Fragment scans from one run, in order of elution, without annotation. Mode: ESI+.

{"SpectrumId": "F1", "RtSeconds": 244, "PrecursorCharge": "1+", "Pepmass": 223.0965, "mz_values": [103.0545,105.0701,135.0804,148.0518,149.0596,162.0673,163.0752,164.0826,165.0545,176.0467,177.0544,179.0701,180.0778,190.0624,191.0701,192.0779,193.0494,193.0806,195.1015,208.0728,209.0774,223.0962], "intensity_values": [7.3,6.6,10.2,12.0,14.2,8.5,35.1,6.8,9.0,12.5,25.9,7.5,18.8,12.3,34.2,79.6,39.9,7.5,19.5,79.4,9.4,100.0]}

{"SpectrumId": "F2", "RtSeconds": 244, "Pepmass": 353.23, "mz_values": [179.0704,207.0652,224.9852,248.9843,263.0002,265.9868,266.9949,270.9895,279.9663,280.0019,282.9902,283.9610,283.9974,285.0055,295.0258,297.0057,298.0119,311.0197,313.0378,323.9906,339.0162,353.2293], "intensity_values": [43.7,72.1,20.7,20.7,45.4,34.4,31.7,21.4,92.1,31.4,37.8,22.7,44.9,36.9,100.0,23.8,27.1,22.5,39.5,23.8,57.4,63.1]}

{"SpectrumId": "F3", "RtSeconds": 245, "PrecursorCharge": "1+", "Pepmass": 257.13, "mz_values": [181.0818,192.0769,193.0498,193.0813,194.0529,194.0835,195.0546,196.1050,200.0634,209.0760,212.0665,213.0712,225.0756,225.1069,226.0790,227.0803,228.0953,229.0962,239.1429,240.0989,241.1024,242.1043], "intensity_values": [4.0,4.8,12.4,14.4,38.5,3.7,9.0,6.2,5.7,4.6,4.3,10.9,12.8,4.0,75.5,22.0,10.0,3.7,4.4,7.4,100.0,33.2]}

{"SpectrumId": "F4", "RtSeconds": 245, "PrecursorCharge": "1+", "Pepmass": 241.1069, "mz_values": [57.0342,58.0376,63.9571,63.9608,147.0443,153.0545,165.0545,170.0575,183.0651,185.0808,193.0497,194.0534,208.0730,211.0606,225.0757,226.0808,241.1067], "intensity_values": [100.0,3.5,3.0,4.4,3.6,6.6,5.8,8.1,3.8,6.6,48.4,8.8,35.4,3.3,22.9,7.3,11.2]}

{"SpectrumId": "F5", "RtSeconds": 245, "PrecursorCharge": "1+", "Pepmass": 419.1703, "mz_values": [57.0342,137.0598,149.0596,167.0698,177.0549,182.0573,183.0652,189.0912,191.0703,192.0780,197.0809,203.1067,211.0965,217.0861,218.0936,231.1016,235.0958,249.1122,299.0909,313.1064,319.0814,331.1165], "intensity_values": [22.9,11.5,13.8,21.9,20.6,19.2,95.5,16.3,22.1,31.9,100.0,55.0,11.8,50.5,38.7,91.2,12.5,21.8,20.8,10.9,11.3,12.0]}

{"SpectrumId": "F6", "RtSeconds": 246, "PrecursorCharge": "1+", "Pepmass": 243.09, "mz_values": [57.0341,58.0375,167.0701,181.0495,185.0439,192.0412,195.0285,198.0519,199.0596,209.0443,209.0760,210.0517,213.0390,213.0746,214.0426,228.0625,229.0661], "intensity_values": [14.5,5.2,6.8,4.0,3.1,4.2,6.9,6.5,3.5,4.8,5.6,5.8,64.9,3.4,5.2,100.0,8.6]}

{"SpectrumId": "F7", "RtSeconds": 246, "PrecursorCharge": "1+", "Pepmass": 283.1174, "mz_values": [75.0446,105.0549,181.0858,193.0494,197.0443,207.0651,208.0728,209.0807,210.0882,212.0678,221.0445,223.0958,224.1037,225.0756,226.0803,236.0678,237.0754,240.0990,241.1032,251.0910,253.0710,255.1227], "intensity_values": [21.0,18.6,30.8,25.2,15.2,8.7,9.2,26.3,11.3,21.7,25.0,7.5,9.1,100.0,11.6,24.2,46.1,75.6,7.5,9.8,16.1,12.6]}

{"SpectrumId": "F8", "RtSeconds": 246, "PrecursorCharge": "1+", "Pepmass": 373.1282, "mz_values": [105.0701,106.0415,121.0650,131.0492,133.0648,147.0443,149.0235,149.0597,150.0631,153.0545,161.0595,162.0667,163.0391,163.0754,165.0546,177.0546,178.0624,179.0704,181.0500,187.0755,193.0494,215.0699], "intensity_values": [20.0,8.2,10.3,13.8,55.1,16.1,10.2,79.0,5.6,19.9,33.3,5.7,11.5,6.1,19.1,100.0,16.9,6.6,6.4,5.9,16.6,8.5]}

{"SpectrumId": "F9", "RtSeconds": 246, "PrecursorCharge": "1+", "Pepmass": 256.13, "mz_values": [135.0804,139.0751,163.0753,165.0544,167.0701,170.0571,180.0777,183.0650,192.0779,193.0494,194.0529,195.1014,197.0442,207.0649,208.0712,212.0677,225.0755,226.0789,227.0917,228.0943,240.0989,241.1023], "intensity_values": [3.7,3.6,4.6,5.1,9.4,3.6,5.5,3.3,10.6,47.7,8.6,11.6,3.8,3.8,4.4,12.0,78.6,16.8,11.7,3.3,100.0,27.4]}

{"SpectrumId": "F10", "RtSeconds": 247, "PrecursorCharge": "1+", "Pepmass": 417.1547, "mz_values": [57.0342,107.0494,167.0701,177.0545,183.0650,191.0701,192.0775,197.0445,207.0650,219.1013,251.0904,297.0765,307.0960,324.0989,329.1016,335.0908,339.1216,345.0963,352.0932,360.1198,367.1173,369.0963], "intensity_values": [19.8,13.7,100.0,22.7,15.7,36.7,14.1,13.9,20.7,16.7,13.7,13.8,22.1,14.3,34.3,20.2,13.4,17.9,20.7,14.2,46.6,14.5]}

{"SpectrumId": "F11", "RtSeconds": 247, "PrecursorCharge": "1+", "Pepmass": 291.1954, "mz_values": [57.0342,67.0548,79.0546,81.0703,91.0545,93.0702,95.0859,105.0700,107.0493,109.0649,117.0698,119.0855,123.0803,131.0854,135.0803,145.1007,147.0803,149.0961,161.0957,163.1115,244.9739,291.1945], "intensity_values": [100.0,56.6,38.5,51.8,46.2,42.6,45.2,40.9,54.2,56.1,38.6,42.3,28.2,47.9,67.4,40.3,31.5,29.0,38.7,36.8,45.0,38.1]}

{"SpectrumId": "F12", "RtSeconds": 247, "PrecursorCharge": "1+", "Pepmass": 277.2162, "mz_values": [55.0549,57.0706,67.0548,69.0704,79.0547,81.0704,83.0859,85.0652,91.0544,93.0702,95.0859,105.0701,107.0858,109.1014,119.0856,121.1013,133.1012,135.1168,145.1013,147.1168,149.1323,277.2159], "intensity_values": [17.9,18.7,54.0,23.7,54.6,81.3,26.7,17.0,22.8,100.0,63.4,25.5,87.9,32.7,35.1,73.5,30.4,96.1,15.0,26.7,49.1,68.1]}

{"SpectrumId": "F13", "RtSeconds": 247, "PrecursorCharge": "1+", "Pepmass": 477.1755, "mz_values": [161.0597,163.0383,164.0423,167.0702,181.0859,183.0647,191.0701,197.0808,203.1068,207.0648,209.0803,211.0595,221.0425,221.0800,231.1015,232.1074,233.0815,236.0650,248.1048,263.1276,367.1172,399.1415], "intensity_values": [10.5,10.5,12.2,100.0,24.1,11.3,34.4,10.6,10.2,29.0,13.7,12.3,41.0,10.7,26.3,13.2,10.3,14.7,12.8,35.1,28.1,11.4]}

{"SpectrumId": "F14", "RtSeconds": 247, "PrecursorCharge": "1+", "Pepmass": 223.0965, "mz_values": [103.0544,105.0701,107.0490,131.0490,135.0801,148.0516,149.0595,162.0673,163.0751,165.0543,176.0466,177.0546,180.0778,190.0622,191.0700,192.0777,193.0495,193.0814,195.1013,207.0649,208.0726,223.0961], "intensity_values": [9.9,7.4,7.1,9.9,14.0,14.6,10.0,7.1,47.6,10.6,16.2,25.1,28.5,9.8,37.5,100.0,22.9,10.1,34.2,8.6,42.3,67.8]}

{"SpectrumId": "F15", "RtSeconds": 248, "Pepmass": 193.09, "mz_values": [63.8847,105.0701,119.0496,133.0647,133.1010,134.0680,137.0596,147.0439,159.0310,161.0595,162.0652,165.0544,165.0910,177.0543,178.0618,179.0702], "intensity_values": [4.4,16.9,3.2,100.0,3.8,7.2,3.4,6.1,3.7,48.2,5.0,8.1,5.5,11.4,5.5,4.3]}

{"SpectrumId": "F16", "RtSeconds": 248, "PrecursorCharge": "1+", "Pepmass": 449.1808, "mz_values": [57.0341,297.0754,300.0988,301.1059,311.0912,313.0701,314.0790,315.0851,315.1222,328.0935,329.1012,330.1083,331.0799,333.0958,333.1332,343.1170,344.1240,345.0948,349.0911,361.1279,363.1053,378.1310], "intensity_values": [39.6,16.4,17.5,45.0,16.0,26.3,19.2,17.4,15.7,19.8,71.8,25.9,19.9,16.3,43.3,18.3,17.9,26.2,100.0,31.5,22.6,37.3]}

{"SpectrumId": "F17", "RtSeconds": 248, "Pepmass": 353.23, "mz_values": [147.0438,151.0754,179.0702,207.0650,262.9995,264.9793,265.9858,266.9929,279.9660,280.0000,282.9896,283.9963,285.0051,292.9731,295.0258,297.0045,308.9680,311.0196,313.0358,323.9919,339.0156,353.2293], "intensity_values": [8.3,19.7,49.9,100.0,18.4,12.8,15.2,8.3,31.2,6.7,14.9,14.9,8.7,8.3,27.2,5.1,14.3,5.2,13.5,13.4,12.4,81.3]}

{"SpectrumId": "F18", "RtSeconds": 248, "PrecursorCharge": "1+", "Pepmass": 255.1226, "mz_values": [57.0341,177.0907,178.0985,181.0857,184.0728,191.0700,192.0775,193.0493,194.0934,199.0963,205.0851,206.0935,207.0650,207.0954,209.1171,211.0599,222.0883,223.0919,225.0753,237.1119,240.0987,255.1223], "intensity_values": [100.0,8.0,7.5,11.5,42.0,15.4,6.8,16.9,19.9,8.0,6.0,57.0,43.5,6.8,11.9,14.9,65.9,6.2,33.8,23.4,49.2,11.8]}

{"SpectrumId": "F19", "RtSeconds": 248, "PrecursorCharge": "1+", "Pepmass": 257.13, "mz_values": [57.0342,58.0375,184.0729,185.0762,186.0779,192.0735,194.0529,195.0971,206.0920,207.0672,207.0969,208.0684,208.0983,209.0706,210.1204,212.0633,223.0918,224.0940,226.0789,238.1152,241.1023,242.1043], "intensity_values": [100.0,31.9,17.5,38.3,10.8,21.7,10.9,18.2,13.8,10.3,61.6,48.1,15.0,10.0,11.8,15.5,63.1,18.5,19.9,26.1,36.5,12.7]}

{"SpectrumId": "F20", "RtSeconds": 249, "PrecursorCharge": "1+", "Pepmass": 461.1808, "mz_values": [95.0494,109.0648,137.0597,151.0750,154.0621,182.0576,189.0909,191.0696,196.0368,197.0807,206.0571,211.0600,212.0636,221.0806,236.0676,241.0698,251.0914], "intensity_values": [3.1,8.9,10.6,4.1,3.4,8.4,4.2,4.4,4.5,25.0,8.1,100.0,8.0,32.2,4.7,4.8,14.4]}

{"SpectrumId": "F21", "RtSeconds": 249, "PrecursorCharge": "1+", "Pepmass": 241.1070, "mz_values": [57.0342,147.0443,153.0545,163.0757,165.0547,167.0703,170.0573,181.0859,185.0808,193.0495,194.0529,208.0727,208.8827,209.0450,209.0768,211.0600,212.0635,213.0906,223.0963,225.0755,226.0807,241.1076], "intensity_values": [100.0,3.8,7.7,4.6,5.2,4.0,7.7,4.2,8.4,47.9,10.0,41.0,3.9,4.0,5.6,44.7,9.4,7.7,4.8,21.3,8.1,10.1]}

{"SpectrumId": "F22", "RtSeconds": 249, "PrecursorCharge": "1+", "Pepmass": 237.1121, "mz_values": [145.0648,147.0440,151.0753,162.0673,163.0753,166.0623,174.0678,177.0908,178.0985,179.0701,181.0857,191.0701,194.0936,205.0860,206.0936,207.0651,207.0974,208.0689,209.1170,222.0881,223.0595,237.1118], "intensity_values": [17.0,9.2,8.2,9.7,15.0,9.0,9.2,17.5,13.7,16.4,19.8,68.1,34.6,13.3,95.8,100.0,9.6,9.4,20.7,20.0,15.0,55.4]}

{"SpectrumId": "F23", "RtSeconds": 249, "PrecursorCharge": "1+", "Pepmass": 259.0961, "mz_values": [57.0341,189.0909,200.0831,213.0909,215.0707,215.1064,216.1096,241.0857,242.0890,259.0962], "intensity_values": [3.8,5.3,7.2,16.4,4.1,42.3,5.4,97.0,10.6,100.0]}

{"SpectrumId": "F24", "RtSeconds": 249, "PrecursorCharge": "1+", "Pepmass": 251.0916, "mz_values": [176.0466,177.0545,193.0494,203.0338,205.0495,207.0650,218.0572,221.0443,222.0476,236.0678,237.0721,251.0912], "intensity_values": [3.5,8.0,8.9,8.3,3.2,17.6,16.7,100.0,9.5,32.1,3.2,53.8]}

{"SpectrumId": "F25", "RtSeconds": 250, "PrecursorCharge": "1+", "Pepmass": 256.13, "mz_values": [57.0342,145.0647,177.0910,178.0985,181.0858,184.0730,185.0765,191.0702,193.0496,194.0937,199.0964,206.0938,207.0653,207.0960,208.0690,209.1171,211.0599,222.0886,223.0921,225.0757,237.1120,240.0992], "intensity_values": [100.0,6.8,7.8,6.3,10.5,40.1,6.7,17.6,6.3,16.5,7.8,50.6,42.2,12.2,8.0,12.5,13.4,54.2,12.2,9.7,20.7,20.3]}

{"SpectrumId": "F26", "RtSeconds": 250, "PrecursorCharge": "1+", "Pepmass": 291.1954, "mz_values": [67.0548,79.0547,81.0703,83.0860,91.0545,93.0703,95.0858,105.0702,107.0493,107.0858,109.1014,119.0856,131.0856,133.1012,135.0806,145.1008,147.0805,149.0960,161.0958,163.1113,273.1847,291.1945], "intensity_values": [79.2,77.1,99.3,50.4,65.3,82.8,99.2,61.2,53.3,67.6,65.2,100.0,48.2,61.6,55.8,59.1,79.0,54.2,51.0,51.1,65.3,92.5]}

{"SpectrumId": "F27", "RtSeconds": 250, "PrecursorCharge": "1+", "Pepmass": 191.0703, "mz_values": [103.0545,105.0701,107.0494,115.0544,118.0415,131.0492,133.0647,134.0680,135.0803,148.0517,161.0596,162.0629,163.0752,176.0466,177.0543,191.0701], "intensity_values": [8.5,17.2,5.8,3.2,3.7,8.0,100.0,6.9,5.1,8.7,71.0,5.2,22.0,8.6,3.7,37.4]}

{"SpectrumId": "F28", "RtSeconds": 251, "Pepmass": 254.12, "mz_values": [57.0342,145.0647,163.0751,177.0908,178.0986,179.0701,181.0857,184.0728,191.0700,193.0494,194.0935,195.1014,199.0963,205.0858,206.0936,207.0649,209.1169,211.0598,222.0884,225.0754,237.1118,240.0988], "intensity_values": [100.0,8.2,5.0,9.1,7.3,7.9,11.5,50.9,20.0,15.2,20.0,6.4,10.5,7.6,67.9,51.8,15.8,16.3,70.8,37.7,29.0,50.8]}

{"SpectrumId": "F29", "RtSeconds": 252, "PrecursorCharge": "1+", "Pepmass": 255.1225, "mz_values": [57.0341,145.0644,167.0707,181.0854,184.0726,191.0701,192.0775,193.0492,194.0933,195.1012,199.0959,206.0934,207.0649,209.1162,211.0598,212.0671,222.0882,225.0752,237.1117,240.0986,241.1013,255.1217], "intensity_values": [100.0,7.7,8.7,13.8,39.7,15.6,8.2,33.2,16.4,10.2,9.1,54.2,47.0,13.8,14.3,10.3,55.9,56.7,27.2,92.8,10.2,13.1]}

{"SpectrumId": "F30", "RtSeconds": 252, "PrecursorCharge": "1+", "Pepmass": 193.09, "mz_values": [105.0700,115.0541,133.0646,134.0679,161.0594,162.0628,165.0907,177.0543,178.0622], "intensity_values": [26.7,3.7,100.0,15.5,58.5,10.7,4.5,4.2,4.2]}

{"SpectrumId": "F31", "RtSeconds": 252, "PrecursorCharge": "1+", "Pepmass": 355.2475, "mz_values": [55.0548,67.0548,69.0704,79.0546,81.0703,83.0860,93.0701,95.0858,97.0650,97.1016,105.0700,107.0857,109.1013,119.0856,121.1010,133.1013,135.1165,137.0958,139.1113,177.0547,177.1269,299.0899], "intensity_values": [24.6,75.7,64.9,36.6,79.3,27.0,72.5,100.0,27.0,30.7,31.6,57.5,70.3,49.8,61.6,28.8,29.6,92.4,40.4,38.6,37.1,32.9]}

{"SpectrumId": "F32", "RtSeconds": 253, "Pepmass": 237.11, "mz_values": [163.0750,164.0783,175.0751,176.0827,190.0621,191.0699,192.0737,205.0856,206.0934,207.0655,207.0971,222.0877,237.1114], "intensity_values": [39.4,3.2,3.4,4.1,4.7,58.9,6.0,10.1,100.0,7.2,12.0,3.5,8.6]}

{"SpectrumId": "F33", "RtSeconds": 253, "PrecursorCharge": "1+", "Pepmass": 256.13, "mz_values": [57.0341,167.0700,181.0855,184.0727,191.0698,192.0774,193.0493,194.0935,195.1010,206.0934,207.0650,207.0957,211.0598,212.0672,222.0883,223.0923,225.0753,226.0786,227.0902,237.1117,240.0987,241.1022], "intensity_values": [65.0,9.2,8.6,29.4,13.5,12.3,44.2,9.7,12.2,35.7,31.6,9.5,12.6,12.8,37.7,10.5,70.1,16.7,10.8,13.3,100.0,25.7]}

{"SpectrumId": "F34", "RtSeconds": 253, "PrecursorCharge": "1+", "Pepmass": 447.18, "mz_values": [167.0701,211.0601,265.1223,293.1169,294.1204,403.1517,404.1622,405.1673,419.1848,420.1883], "intensity_values": [4.9,5.7,9.9,100.0,13.9,3.7,24.5,5.1,26.7,5.2]}

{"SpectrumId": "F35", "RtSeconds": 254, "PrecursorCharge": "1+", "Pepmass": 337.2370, "mz_values": [55.0549,67.0548,69.0704,71.0861,81.0704,83.0859,93.0702,95.0493,95.0858,99.0808,107.0859,109.1015,111.0806,119.0856,121.1013,133.1011,139.1116,147.1168,149.1322,151.1114,165.1274,277.2159], "intensity_values": [36.4,71.5,40.8,39.4,76.8,55.4,60.1,31.7,57.4,33.3,41.5,38.5,91.0,39.8,52.1,49.4,34.3,75.2,40.0,29.8,70.2,100.0]}

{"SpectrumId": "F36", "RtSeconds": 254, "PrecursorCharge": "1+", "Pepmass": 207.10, "mz_values": [107.0493,135.0803,163.0751,175.0751,176.0828,191.0699,192.0734,207.0987], "intensity_values": [3.8,3.5,16.6,5.2,9.6,100.0,22.2,7.1]}

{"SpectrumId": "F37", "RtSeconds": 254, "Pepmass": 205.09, "mz_values": [163.0751,175.0752,191.0700], "intensity_values": [13.9,5.2,100.0]}

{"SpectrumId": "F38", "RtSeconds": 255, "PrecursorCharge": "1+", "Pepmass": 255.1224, "mz_values": [57.0342,163.0751,167.0702,179.0702,180.0783,184.0729,191.0701,192.0781,193.0494,194.0935,195.1011,206.0935,207.0651,211.0606,212.0677,222.0886,225.0755,226.0786,227.0897,237.1108,240.0990,241.1021], "intensity_values": [34.3,4.8,11.1,4.3,5.7,15.5,7.0,10.3,33.5,6.6,8.9,18.5,15.7,6.5,9.9,22.6,62.1,6.6,10.2,6.0,100.0,9.0]}

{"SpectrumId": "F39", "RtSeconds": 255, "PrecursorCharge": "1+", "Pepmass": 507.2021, "mz_values": [114.0915,184.0728,196.0730,211.0964,223.1113,261.0907,279.1013,280.1050,291.1012,292.1046,309.1120,426.1476,457.1633], "intensity_values": [3.6,21.6,7.6,5.8,3.8,14.3,64.8,8.2,100.0,16.5,11.9,7.8,3.7]}

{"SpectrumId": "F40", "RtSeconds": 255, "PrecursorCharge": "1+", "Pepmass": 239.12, "mz_values": [163.0753,164.0786,165.0804,176.0790,177.0867,179.0702,191.0695,192.0735,193.0495,193.0764,196.0729,206.0916,207.0651,207.0970,208.0688,208.1000,211.0960,223.0920,224.1053,225.0755], "intensity_values": [15.3,38.0,5.7,3.7,4.2,7.1,15.9,66.4,6.2,12.5,7.2,17.7,5.7,100.0,8.0,24.1,4.4,3.1,4.0,3.2]}

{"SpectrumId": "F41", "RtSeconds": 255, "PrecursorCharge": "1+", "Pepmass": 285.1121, "mz_values": [113.9637,201.0902,225.0912,239.1065,240.1100,241.0854,242.0892,252.0776,253.0858,254.0933,255.0648,255.0975,256.1045,257.0798,267.1014,268.1045,269.0807,270.0882,271.0919,285.1112], "intensity_values": [5.0,3.3,9.2,55.8,7.3,29.9,7.4,4.0,14.0,40.1,3.2,4.8,12.4,4.9,93.1,12.6,20.5,100.0,11.1,96.9]}

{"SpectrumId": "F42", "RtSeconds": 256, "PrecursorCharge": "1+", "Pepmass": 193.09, "mz_values": [105.0701,133.0648,134.0680,161.0596,162.0643,164.0786,177.0545,193.0861], "intensity_values": [9.9,100.0,6.8,40.6,4.5,3.7,3.7,11.6]}

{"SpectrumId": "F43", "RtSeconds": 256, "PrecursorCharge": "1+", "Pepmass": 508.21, "mz_values": [184.0729,185.0765,196.0730,211.0961,223.1110,261.0907,262.0948,279.1013,280.1046,291.1012,292.1047,293.1080,309.1118,310.1146,426.1461,427.1585,437.1375,438.1417], "intensity_values": [24.4,4.0,11.4,5.7,3.9,18.8,5.3,69.4,25.6,100.0,37.8,3.7,13.0,5.1,6.9,4.2,15.1,14.4]}

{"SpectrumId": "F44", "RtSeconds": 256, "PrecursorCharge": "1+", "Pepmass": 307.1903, "mz_values": [55.0550,57.0706,63.9487,67.0548,79.0546,81.0703,85.0652,93.0704,97.0651,97.1015,107.0858,109.1013,125.0959,135.0804,149.0960,163.0752,191.1065,205.1221,243.1730,261.1837,289.1782,307.1884], "intensity_values": [14.1,20.1,17.0,32.9,17.2,15.1,20.7,19.0,17.1,10.2,24.1,19.2,13.7,18.9,11.8,90.7,26.7,100.0,11.2,13.8,27.5,13.2]}

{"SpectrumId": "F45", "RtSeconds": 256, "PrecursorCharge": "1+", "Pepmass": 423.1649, "mz_values": [57.0342,95.0494,123.0442,124.0517,140.0466,151.0755,152.0830,155.0700,168.0414,168.0779,169.0494,171.0649,183.0652,183.1013,184.0728,185.0754,196.0730,199.0598,211.0620,211.0962,212.0991,239.0908], "intensity_values": [13.6,19.5,19.7,4.8,12.9,6.2,15.5,18.5,18.0,10.7,34.3,5.8,66.2,54.2,100.0,6.3,15.2,15.4,13.9,62.2,6.5,20.5]}

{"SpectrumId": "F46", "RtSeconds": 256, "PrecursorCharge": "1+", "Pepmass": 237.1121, "mz_values": [75.0443,163.0751,164.0785,175.0751,176.0828,190.0622,191.0699,192.0741,205.0858,206.0934,207.0657,207.0973,222.0885,237.1117], "intensity_values": [3.4,41.2,3.2,3.1,4.0,4.6,57.3,4.4,9.4,100.0,4.9,11.1,3.5,7.8]}

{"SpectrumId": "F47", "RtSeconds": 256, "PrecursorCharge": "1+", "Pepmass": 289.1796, "mz_values": [55.0185,55.0549,67.0547,79.0546,81.0703,83.0858,93.0701,97.0651,107.0858,109.1014,119.0856,135.0801,147.0801,159.0804,161.0956,163.0751,173.0959,175.1112,191.1061,205.1219,243.1745,289.1792], "intensity_values": [7.0,11.1,16.2,10.1,10.4,8.5,8.6,8.1,13.6,8.1,12.2,11.2,20.4,12.2,11.1,75.5,16.5,6.3,9.5,17.3,6.9,100.0]}

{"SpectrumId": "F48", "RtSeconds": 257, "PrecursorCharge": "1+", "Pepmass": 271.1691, "mz_values": [63.9706,95.0858,111.0806,121.0648,147.0803,159.0803,161.0960,171.0803,173.0959,174.0991,185.0959,187.1115,197.0960,211.1117,213.1272,215.1063,223.0598,227.1427,229.1219,238.0829,253.1583,271.1688], "intensity_values": [5.3,11.2,27.8,8.9,40.2,35.5,5.1,24.0,100.0,8.6,19.5,24.0,21.8,15.6,8.1,5.1,12.7,8.6,13.3,20.7,19.8,14.8]}

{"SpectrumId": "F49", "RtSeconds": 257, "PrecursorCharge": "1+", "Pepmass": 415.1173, "mz_values": [400.0938,401.0971,415.1172], "intensity_values": [52.5,8.9,100.0]}

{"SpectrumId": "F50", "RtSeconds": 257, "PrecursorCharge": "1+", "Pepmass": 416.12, "mz_values": [385.0693,400.0936,401.0970,402.0995,416.1202], "intensity_values": [3.4,100.0,44.1,4.3,86.8]}

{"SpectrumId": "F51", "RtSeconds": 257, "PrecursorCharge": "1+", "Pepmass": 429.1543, "mz_values": [103.0543,105.0701,106.0415,121.0648,131.0490,132.0569,133.0647,149.0595,160.0513,161.0594,167.0704,175.0750,177.0543,178.0579,179.0702,191.0698,192.0778,197.0803,207.0650,215.0695,337.1064,399.1072], "intensity_values": [5.7,9.9,9.8,7.3,19.2,4.5,25.0,59.8,5.2,35.6,4.6,5.3,100.0,6.3,9.9,8.9,21.9,4.7,13.2,11.5,10.1,4.1]}

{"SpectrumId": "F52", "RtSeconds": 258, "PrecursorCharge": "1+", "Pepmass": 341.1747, "mz_values": [71.0497,225.1270,235.1116,238.0986,253.1220,254.1253,271.1325], "intensity_values": [10.9,11.7,3.4,4.6,100.0,11.5,10.5]}

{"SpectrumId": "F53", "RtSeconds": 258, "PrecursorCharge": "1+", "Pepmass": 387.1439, "mz_values": [103.0545,119.0492,131.0491,133.0644,135.0439,137.0597,147.0439,149.0595,151.0752,153.0544,161.0596,163.0387,163.0752,164.0831,167.0700,177.0545,178.0623,179.0699,180.0416,183.0650,195.0649,207.0649], "intensity_values": [20.3,17.7,40.7,17.6,40.7,25.1,46.9,31.0,59.3,18.6,31.1,100.0,25.1,60.8,37.2,49.8,26.7,37.9,18.6,23.7,29.3,16.4]}

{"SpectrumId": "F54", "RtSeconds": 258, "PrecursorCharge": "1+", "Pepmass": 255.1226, "mz_values": [57.0342,163.0750,167.0703,180.0773,184.0731,191.0702,192.0776,193.0494,195.0648,195.1014,206.0934,207.0650,208.0707,211.0598,212.0677,222.0887,225.0754,226.0788,227.0889,240.0989,241.1022,255.1220], "intensity_values": [15.2,4.7,9.5,4.9,8.3,4.0,10.3,33.4,4.0,10.4,8.4,10.8,4.0,4.8,11.1,8.7,70.0,5.9,9.5,100.0,10.1,3.9]}

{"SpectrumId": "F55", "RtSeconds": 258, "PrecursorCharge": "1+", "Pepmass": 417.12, "mz_values": [386.0731,400.0935,401.0971,402.0997,417.1230], "intensity_values": [4.0,4.5,100.0,35.8,72.4]}

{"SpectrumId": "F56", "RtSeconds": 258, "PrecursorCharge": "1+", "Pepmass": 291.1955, "mz_values": [67.0548,79.0547,81.0703,83.0859,91.0547,93.0702,95.0858,105.0701,107.0493,107.0858,119.0854,121.1013,131.0853,133.1011,135.0803,135.1167,145.1010,149.0960,161.0961,163.1114,273.1842,291.1951], "intensity_values": [47.2,55.1,53.5,16.5,16.9,78.4,35.0,22.6,16.9,36.4,24.2,47.8,20.3,23.0,30.8,24.7,20.3,28.6,18.1,18.7,22.8,100.0]}

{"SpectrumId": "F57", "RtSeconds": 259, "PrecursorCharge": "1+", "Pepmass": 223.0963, "mz_values": [103.0544,105.0702,107.0493,131.0491,133.0649,135.0803,145.0645,148.0517,155.9745,163.0751,164.0785,176.0466,177.0544,177.9560,180.0780,191.0697,192.0777,193.0816,195.1013,207.0649,208.0723,223.0957], "intensity_values": [23.4,8.1,15.9,25.2,7.0,19.8,6.8,20.2,7.6,100.0,8.2,11.7,12.3,6.9,7.4,50.1,51.4,4.7,12.0,7.6,5.7,14.9]}

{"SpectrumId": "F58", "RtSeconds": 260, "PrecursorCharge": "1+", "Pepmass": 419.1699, "mz_values": [57.0341,177.0548,181.0492,181.0856,197.0807,267.0648,271.0962,285.1120,286.1191,299.0911,301.0717,303.1224,313.1063,316.0940,317.1006,317.1386,319.0808,320.0836,331.1173,333.0959,345.0967,348.1199], "intensity_values": [25.4,8.8,30.1,9.6,16.0,10.4,29.7,11.1,12.0,33.5,13.3,13.3,10.0,15.8,10.3,8.6,100.0,11.8,17.4,13.1,15.6,61.0]}

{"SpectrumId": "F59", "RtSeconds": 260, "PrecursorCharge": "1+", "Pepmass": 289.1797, "mz_values": [55.0549,57.0341,67.0547,79.0547,81.0703,83.0860,93.0701,97.1015,107.0492,107.0857,109.1014,119.0855,121.0649,131.0853,135.0803,147.0803,159.0802,161.0956,173.0959,233.1532,271.1689,289.1794], "intensity_values": [7.5,18.9,7.5,6.6,6.5,4.9,7.0,5.2,6.2,6.5,4.8,11.5,6.8,6.0,11.9,9.3,27.6,5.8,5.4,9.0,16.2,100.0]}

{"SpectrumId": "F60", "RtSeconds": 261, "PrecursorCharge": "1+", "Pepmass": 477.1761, "mz_values": [114.0914,132.0569,133.0647,147.0434,161.0595,163.0750,165.0545,175.0744,177.0543,179.0699,182.0571,183.0649,191.0698,192.0778,193.0493,193.0853,194.0559,197.0806,207.0646,225.0751,237.0745,329.1002], "intensity_values": [24.4,11.0,27.6,10.7,63.9,20.1,16.1,12.5,81.6,52.9,16.1,14.2,17.0,100.0,57.5,19.9,11.5,85.7,22.5,30.2,12.7,11.5]}

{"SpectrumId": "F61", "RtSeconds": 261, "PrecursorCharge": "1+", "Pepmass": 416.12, "mz_values": [167.0699,177.0546,191.0704,192.0775,197.0807,385.0699,400.0938,401.0971,402.1005,416.1206], "intensity_values": [3.9,6.8,4.1,6.3,3.5,3.2,100.0,43.8,3.7,84.9]}

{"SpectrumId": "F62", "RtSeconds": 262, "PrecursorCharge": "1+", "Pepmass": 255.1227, "mz_values": [57.0342,135.0806,139.0755,163.0749,167.0701,179.0700,180.0785,184.0727,192.0779,193.0495,194.0532,195.1018,206.0940,207.0654,212.0675,222.0882,225.0756,226.0788,227.0885,227.1075,240.0990,241.1025], "intensity_values": [11.1,3.5,4.0,4.7,9.6,3.4,4.4,6.9,9.7,36.0,3.8,10.1,7.0,8.3,11.2,5.6,65.7,5.6,11.3,3.9,100.0,10.1]}

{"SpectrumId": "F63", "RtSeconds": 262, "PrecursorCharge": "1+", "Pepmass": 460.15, "mz_values": [211.0598,352.1088,353.1133,370.1208,397.1067,398.1136,399.1207,411.0862,415.1165,416.1244,417.1283,425.1019,426.1093,427.1131,428.1177,429.0919,431.1494,432.1522,443.1109,444.1197,445.1237,460.1470], "intensity_values": [3.3,4.8,2.1,2.3,6.2,8.9,3.7,3.8,5.7,5.9,2.4,3.5,36.0,16.5,2.8,2.0,7.5,4.3,3.2,18.4,8.2,100.0]}

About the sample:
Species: Euphorbiaceae
Instrument: Q-Exactive Plus
Preparation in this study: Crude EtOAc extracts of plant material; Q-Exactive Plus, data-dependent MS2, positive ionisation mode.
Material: plant crude extract
Method: Q-Exactive Plus, ddMS2, positive mode
Extract: ethyl acetate
Setting: New Caledonia
Dataset: New Caledonian Euphorbiaceae part1
Repository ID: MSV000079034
